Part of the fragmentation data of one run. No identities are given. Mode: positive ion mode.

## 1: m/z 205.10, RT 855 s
m/e: 123.0797 77.0413 128.0614 105.0661 129.0677 187.1475 117.9601
Intensity: 100.0 7.6 4.3 3.9 3.3 2.6 2.1

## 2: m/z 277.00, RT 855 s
m/e: 235.1673 240.0993 179.1071 57.0684 159.1154 256.0333 209.9297 217.1581 159.0838 129.0648 170.9966 256.0157 199.0204 257.0252
Intensity: 100.0 19.1 18.6 10.3 8.2 7.2 7.2 6.6 6.3 6.2 6.2 5.7 5.7 5.4

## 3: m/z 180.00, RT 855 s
m/e: 73.0321 67.0590
Intensity: 100.0 19.2

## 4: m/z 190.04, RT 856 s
m/e: 62.9275 131.8957
Intensity: 100.0 48.3

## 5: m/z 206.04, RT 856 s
m/e: 124.0842 123.0835 73.0292
Intensity: 100.0 29.6 22.8

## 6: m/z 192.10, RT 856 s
m/e: 192.1023 149.1213 105.9511
Intensity: 100.0 29.4 24.8

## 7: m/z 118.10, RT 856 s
m/e: 58.0651 59.0722 59.9293 61.9263 55.9349 89.9418 76.9322 72.9358 71.9303 99.9466
Intensity: 100.0 26.4 22.9 17.9 11.9 11.6 10.7 8.0 6.4 5.6

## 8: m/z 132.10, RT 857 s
m/e: 62.9280 103.9550 90.9001 102.9535 55.9342 72.9379 88.0135 63.9277 61.9271
Intensity: 100.0 27.9 27.0 13.1 8.1 7.4 6.1 5.2 5.1

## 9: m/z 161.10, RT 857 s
m/e: 161.0990 146.0818 133.0618 119.0856 117.0731 77.0402 91.0510 133.0752 145.0684 131.0480 121.0608 118.0420 116.0644
Intensity: 100.0 73.6 50.0 25.5 25.3 23.9 16.7 13.5 9.4 6.7 4.3 4.2 4.2

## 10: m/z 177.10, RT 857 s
m/e: 135.9235 91.0522 94.8979 149.0244 100.9560 121.1012 93.0727 115.0557 59.9302 159.0672 135.0791 127.0551 69.0671 121.0286
Intensity: 100.0 99.1 80.9 62.3 51.3 44.9 40.4 29.2 26.3 25.8 23.7 23.0 22.6 22.5

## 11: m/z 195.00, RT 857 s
m/e: 163.0753 167.0676 121.0287 95.0469 77.0365 177.0850 135.1181 121.0671 65.0372 149.0550 93.0324 75.0427 139.0368 123.0804
Intensity: 100.0 75.9 66.3 62.0 30.8 25.5 14.5 13.0 12.4 11.7 7.4 6.8 6.8 6.4

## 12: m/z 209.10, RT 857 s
m/e: 95.0821 121.1022 152.0629 77.0350 165.0634 153.1279 81.0664 152.0791 67.0543 107.0838 83.0836 191.1708 167.9137 132.9011
Intensity: 100.0 55.2 55.0 48.9 43.0 41.4 30.1 27.5 27.4 23.1 20.3 15.4 14.4 12.9

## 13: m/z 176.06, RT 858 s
m/e: 146.1015 148.1208 120.0883 97.9421 77.0358 160.1096 131.0672
Intensity: 100.0 50.3 45.3 40.9 27.2 26.2 11.8

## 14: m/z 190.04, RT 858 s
m/e: 103.9572 131.8999
Intensity: 100.0 75.1

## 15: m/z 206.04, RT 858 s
m/e: 124.0848 67.0551
Intensity: 100.0 98.0

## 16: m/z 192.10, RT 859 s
m/e: 77.0401 101.0597
Intensity: 100.0 57.3

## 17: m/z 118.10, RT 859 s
m/e: 58.0647 59.0708 72.9356 76.9316 55.9378 61.9252 59.9277 59.9342
Intensity: 100.0 17.1 15.6 11.4 10.5 10.3 6.2 4.7

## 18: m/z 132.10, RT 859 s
m/e: 62.9280 103.9527 90.9021 73.0324 103.9613
Intensity: 100.0 26.7 18.4 7.3 4.4

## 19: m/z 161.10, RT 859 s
m/e: 133.0651 161.0979 91.0551 146.0829 55.9336 105.0687 90.0497 89.0376 84.9601 119.0866 118.0450 129.0406
Intensity: 100.0 93.0 54.3 38.5 19.3 15.9 14.7 14.6 14.3 11.3 8.4 5.9

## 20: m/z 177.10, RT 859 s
m/e: 135.9254 91.0536 94.8998 177.1016 65.0377 131.0869 135.1178 105.0729 149.0273 107.0562 119.0504 115.0510 57.9334 100.9580
Intensity: 100.0 56.3 47.6 30.9 27.2 21.7 19.6 19.4 18.0 17.4 13.8 13.6 6.4 6.4

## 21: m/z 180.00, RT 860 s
m/e: 73.0270
Intensity: 100.0

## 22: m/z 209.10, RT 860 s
m/e: 191.1768 91.0547 107.0848 109.0624 137.0588 121.1013 192.1333 167.9239 152.0792 67.0614 95.0832 69.0688 126.9614
Intensity: 100.0 69.0 56.1 37.8 31.8 29.8 25.1 23.4 22.3 22.2 17.6 11.3 10.2

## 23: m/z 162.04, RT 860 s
m/e: 73.0280 116.0695 146.0944 131.0799 70.0660 99.9649 57.9378
Intensity: 100.0 74.4 41.9 17.3 15.1 12.1 9.2

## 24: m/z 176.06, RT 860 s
m/e: 121.0871 160.1143 146.0969
Intensity: 100.0 86.2 54.9

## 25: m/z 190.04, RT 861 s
m/e: 62.9320
Intensity: 100.0

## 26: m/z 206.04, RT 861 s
m/e: 150.0265 124.0835 123.0771
Intensity: 100.0 97.9 55.8

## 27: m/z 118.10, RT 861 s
m/e: 58.0643 59.9295 59.0701 61.9257 72.9364 76.9316 55.0557 57.9345 89.9287
Intensity: 100.0 29.7 16.5 15.9 13.1 5.4 4.6 3.5 2.9

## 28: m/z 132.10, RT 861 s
m/e: 62.9285 103.9542 90.9018
Intensity: 100.0 79.4 12.6

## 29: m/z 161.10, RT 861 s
m/e: 146.0731 146.0876 133.0649 79.0513
Intensity: 100.0 66.7 47.7 24.5

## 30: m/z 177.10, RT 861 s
m/e: 149.0226
Intensity: 100.0

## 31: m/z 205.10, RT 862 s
m/e: 149.0242 123.0803 65.0396 121.0284 67.0549 93.0296
Intensity: 100.0 38.5 18.3 13.4 7.1 5.0

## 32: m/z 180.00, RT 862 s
m/e: 108.0852
Intensity: 100.0

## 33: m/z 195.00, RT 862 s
m/e: 77.0374 121.0287 95.0468 163.0728 89.0654 167.0743 149.0544 123.0826 65.0422 167.0793 149.0677 69.0700
Intensity: 100.0 93.9 87.4 76.3 56.4 44.1 31.2 28.4 27.5 22.1 20.8 14.2

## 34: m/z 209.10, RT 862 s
m/e: 79.0532 77.0325
Intensity: 100.0 49.3

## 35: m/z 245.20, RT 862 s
m/e: 215.0777
Intensity: 100.0

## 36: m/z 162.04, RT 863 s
m/e: 73.0279 116.0722
Intensity: 100.0 64.0

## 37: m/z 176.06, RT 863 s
m/e: 146.1027
Intensity: 100.0

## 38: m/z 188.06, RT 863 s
m/e: 129.8978
Intensity: 100.0

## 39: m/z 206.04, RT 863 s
m/e: 123.0832 149.0244
Intensity: 100.0 55.0

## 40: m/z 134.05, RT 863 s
m/e: 64.9262
Intensity: 100.0

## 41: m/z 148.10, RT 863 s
m/e: 148.0896 148.1091
Intensity: 100.0 77.0

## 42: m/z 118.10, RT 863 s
m/e: 58.0652 76.9303
Intensity: 100.0 6.5

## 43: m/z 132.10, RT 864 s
m/e: 62.9293
Intensity: 100.0

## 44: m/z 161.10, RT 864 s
m/e: 105.0651
Intensity: 100.0

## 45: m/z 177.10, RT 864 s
m/e: 149.0270 77.0374 65.0371 121.1024
Intensity: 100.0 28.8 26.4 18.0

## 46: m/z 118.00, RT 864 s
m/e: 58.0645
Intensity: 100.0

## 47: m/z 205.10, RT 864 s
m/e: 149.0250 123.0754 67.0560
Intensity: 100.0 29.3 17.3

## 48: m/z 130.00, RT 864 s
m/e: 59.9335
Intensity: 100.0

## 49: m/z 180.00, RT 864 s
m/e: 180.1660
Intensity: 100.0

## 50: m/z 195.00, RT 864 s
m/e: 167.0707 95.0505 121.0372 77.0384 121.0256
Intensity: 100.0 82.3 46.4 37.0 31.0

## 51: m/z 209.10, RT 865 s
m/e: 209.1915
Intensity: 100.0

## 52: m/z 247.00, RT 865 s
m/e: 247.1401 247.2352 247.1763
Intensity: 100.0 66.7 50.0

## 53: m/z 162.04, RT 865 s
m/e: 73.0319 116.0728
Intensity: 100.0 49.0

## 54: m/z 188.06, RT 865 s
m/e: 100.9651
Intensity: 100.0

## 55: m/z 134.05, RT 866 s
m/e: 64.9271
Intensity: 100.0

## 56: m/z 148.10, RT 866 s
m/e: 148.0813 148.0945
Intensity: 100.0 80.0

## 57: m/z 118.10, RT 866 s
m/e: 58.0665 76.9304 59.0776
Intensity: 100.0 29.2 22.3

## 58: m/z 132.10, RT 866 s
m/e: 62.9286 103.9590
Intensity: 100.0 11.2

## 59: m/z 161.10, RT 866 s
m/e: 161.1036 146.0899 118.0433
Intensity: 100.0 30.7 16.6

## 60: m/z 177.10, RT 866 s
m/e: 91.0556 121.1057 159.1203 93.0691 81.0657 83.0867
Intensity: 100.0 54.3 46.7 23.8 22.2 11.2

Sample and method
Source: Mus musculus
Instrument: ABI Sciex 5600 TripleTOF
Study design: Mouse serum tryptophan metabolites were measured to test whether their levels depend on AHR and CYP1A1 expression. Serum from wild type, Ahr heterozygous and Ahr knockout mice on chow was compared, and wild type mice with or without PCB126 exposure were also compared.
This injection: genotype: wild type; treatment: untreated control; material: serum; chromatography: Reversed phase; ACQUITY UPLC BEH C18 (100 x 2.1mm,1.7um)
Dataset: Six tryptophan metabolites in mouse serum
